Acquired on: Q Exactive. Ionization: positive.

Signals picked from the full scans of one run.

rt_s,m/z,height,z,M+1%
1115,960.258,1.5e5,-,-
1115,79.646,1.1e5,-,-
1115,73.195,9.2e4,-,-
1117,169.980,4.8e5,-,-
1117,234.908,4.8e5,-,-
1117,539.847,4.1e5,-,-
1117,897.756,4.0e5,-,-
1117,862.810,3.7e5,-,-
1117,711.755,3.1e5,-,-
1117,209.973,3.0e5,-,-
1117,885.796,3.0e5,-,-
1117,854.293,2.9e5,-,-
1117,234.902,2.9e5,-,-
1117,812.304,2.7e5,2,68
1117,728.320,2.6e5,-,-
1117,274.890,2.5e5,-,-
1117,532.833,2.3e5,-,-
1117,638.796,1.4e5,-,-
1117,876.275,1.3e5,-,-
1117,77.642,1.3e5,-,-
1117,72.757,1.3e5,-,-
1117,168.887,1.1e5,-,-
1117,273.167,8.4e4,-,-
1118,625.787,3.3e5,-,-
1118,593.807,2.9e5,-,-
1118,234.821,2.7e5,-,-
1118,697.320,2.6e5,-,-
1118,274.788,2.0e5,-,-
1118,721.778,2.0e5,-,-
1118,317.916,1.8e5,-,-
1118,827.742,1.3e5,-,-
1120,274.897,4.5e5,-,-
1120,84.963,3.9e5,-,-
1120,128.939,2.9e5,-,-
1120,128.970,2.8e5,-,-
1120,398.884,2.7e5,-,-
1120,939.749,2.5e5,-,-
1120,234.825,2.4e5,-,-
1120,298.922,2.4e5,-,-
1120,805.760,2.2e5,-,-
1120,235.015,1.9e5,-,-
1120,572.805,1.6e5,-,-
1120,611.868,1.4e5,-,-
1120,802.815,1.2e5,-,-
1120,103.194,7.3e4,-,-
1120,88.112,7.1e4,-,-
1121,994.703,2.2e5,-,-
1121,356.913,2.0e5,-,-
1121,275.033,1.4e5,-,-
1121,168.889,1.3e5,-,-
1121,128.799,1.3e5,-,-
1121,75.055,9.4e4,-,-
1121,226.936,9.4e4,-,-
1123,122.097,1.2e5,-,-
1124,128.932,9.5e4,-,-
1124,77.643,9.3e4,-,-
1124,128.975,8.5e4,-,-
1124,90.055,8.1e4,-,-
1124,210.943,6.9e4,-,-
1126,804.726,1.2e5,-,-
1126,705.837,8.1e4,-,-
1126,115.050,7.5e4,-,-
1126,90.091,6.3e4,-,-
1127,163.071,5.8e4,-,-
1127,102.128,5.5e4,-,-
1129,180.964,1.6e5,-,-
1129,286.928,9.4e4,-,-
1130,72.758,7.5e4,-,-
1130,114.091,4.7e4,-,-
1131,279.159,8.9e4,-,-
1131,178.123,8.0e4,-,-
1131,189.196,6.2e4,-,-
1133,206.943,5.0e4,-,-
1134,119.090,8.0e4,-,-
1134,103.955,5.4e4,-,-
1134,268.893,4.9e4,-,-
1134,175.090,4.2e4,-,-
1137,145.986,6.1e4,-,-
1137,213.160,4.8e4,-,-
1139,440.838,2.3e5,-,-
1139,396.874,1.9e5,-,-
1139,542.857,1.5e5,-,-
1139,191.128,1.2e5,-,-
1139,674.746,1.2e5,-,-
1139,524.821,1.2e5,-,-
1139,630.784,9.6e4,-,-
1139,754.783,7.0e4,-,-
1139,245.233,5.6e4,-,-
1139,838.764,5.2e4,-,-
1139,820.732,5.1e4,-,-
1139,173.201,4.2e4,-,-
1140,462.820,3.5e5,-,-
1140,140.972,2.2e5,-,-
1140,502.813,2.0e5,-,-
1140,568.784,1.8e5,-,-
1140,480.857,1.8e5,-,-
1140,586.821,1.2e5,-,-
1140,670.803,1.1e5,-,-
1140,692.784,8.9e4,-,-
1140,546.803,8.7e4,-,-
1140,608.776,8.4e4,-,-
1140,714.767,7.4e4,-,-
1140,732.802,7.1e4,-,-
1140,652.766,6.7e4,-,-
1140,922.751,5.8e4,-,-
1140,798.748,4.7e4,-,-
1140,398.845,4.3e4,-,-
1142,418.856,2.8e5,-,-
1142,268.902,2.1e5,-,-
1142,502.838,1.6e5,-,-
1142,330.876,1.0e5,-,-
1142,608.803,1.0e5,-,-
1142,648.820,9.2e4,-,-
1142,436.841,7.2e4,-,-
1142,780.712,4.3e4,-,-
1143,224.912,3.5e5,-,-
1143,312.892,3.1e5,-,-
1143,228.910,1.6e5,-,-
1143,564.838,1.2e5,-,-
1143,144.932,1.0e5,-,-
1143,686.775,7.6e4,-,-
1143,172.153,7.3e4,-,-
1143,144.881,6.2e4,-,-
1143,433.331,5.8e4,-,-
1143,602.794,5.8e4,-,-
1143,748.775,5.6e4,-,-
1143,420.332,5.2e4,-,-
1143,562.776,5.1e4,-,-
1143,708.758,4.9e4,-,-
1143,730.741,4.8e4,-,-
1143,624.749,4.5e4,-,-
1143,374.892,4.4e4,-,-
1143,144.975,4.3e4,-,-
1143,336.871,4.2e4,-,-
1145,372.829,4.1e5,-,-
1145,146.980,3.4e5,-,-
1145,412.822,2.8e5,-,-
1145,478.794,2.2e5,-,-
1145,434.830,1.2e5,-,-
1145,456.812,1.2e5,-,-
1145,584.758,1.1e5,-,-
1145,518.787,1.0e5,-,-
1145,518.813,8.4e4,-,-
1145,664.795,6.9e4,-,-
1145,540.795,5.5e4,-,-
1145,646.758,5.5e4,-,-
1145,374.827,5.2e4,-,-
1145,624.776,5.1e4,-,-
1145,706.695,4.6e4,-,-
1145,414.820,4.1e4,-,-
1146,350.847,3.1e5,-,-
1146,494.768,1.5e5,-,-
1146,496.831,1.0e5,-,-
1146,412.848,9.8e4,-,-
1146,240.886,9.7e4,-,-
1146,558.831,9.1e4,-,-
1146,600.732,7.6e4,-,-
1146,580.812,7.1e4,-,-
1146,534.761,5.5e4,-,-
1146,640.750,5.1e4,-,-
1146,702.751,5.1e4,-,-
1146,196.938,4.6e4,-,-
1146,680.767,4.0e4,-,-
1146,578.750,4.0e4,-,-
1146,352.845,4.0e4,-,-
1148,388.803,2.8e5,-,-
1148,428.796,1.9e5,-,-
1148,308.856,1.1e5,-,-
1148,472.786,8.2e4,-,-
1148,534.786,6.9e4,-,-
1148,144.973,5.4e4,-,-
1148,616.705,5.2e4,-,-
1148,718.724,5.0e4,-,-
1148,550.736,4.8e4,-,-
1148,618.767,4.7e4,-,-
1148,634.741,4.4e4,-,-
1148,556.768,4.2e4,-,-
1150,250.051,3.6e5,-,-
1150,328.865,1.9e5,-,-
1150,244.883,1.6e5,-,-
1150,324.830,1.3e5,-,-
1150,444.770,1.3e5,-,-
1150,428.821,1.3e5,-,-
1150,510.742,1.2e5,-,-
1150,144.922,1.1e5,-,-
1150,450.804,9.6e4,-,-
1150,574.804,8.1e4,-,-
1150,327.008,7.9e4,-,-
1150,612.760,7.7e4,-,-
1150,243.980,6.8e4,-,-
1150,390.801,6.2e4,-,-
1150,74.096,6.2e4,-,-
1150,284.876,6.1e4,-,-
1150,596.786,5.7e4,-,-
1150,156.946,4.6e4,-,-
1150,696.742,4.3e4,-,-
1151,129.139,2.8e5,1,9
1151,366.821,2.4e5,-,-
1151,344.840,2.0e5,-,-
1151,404.777,1.9e5,-,-
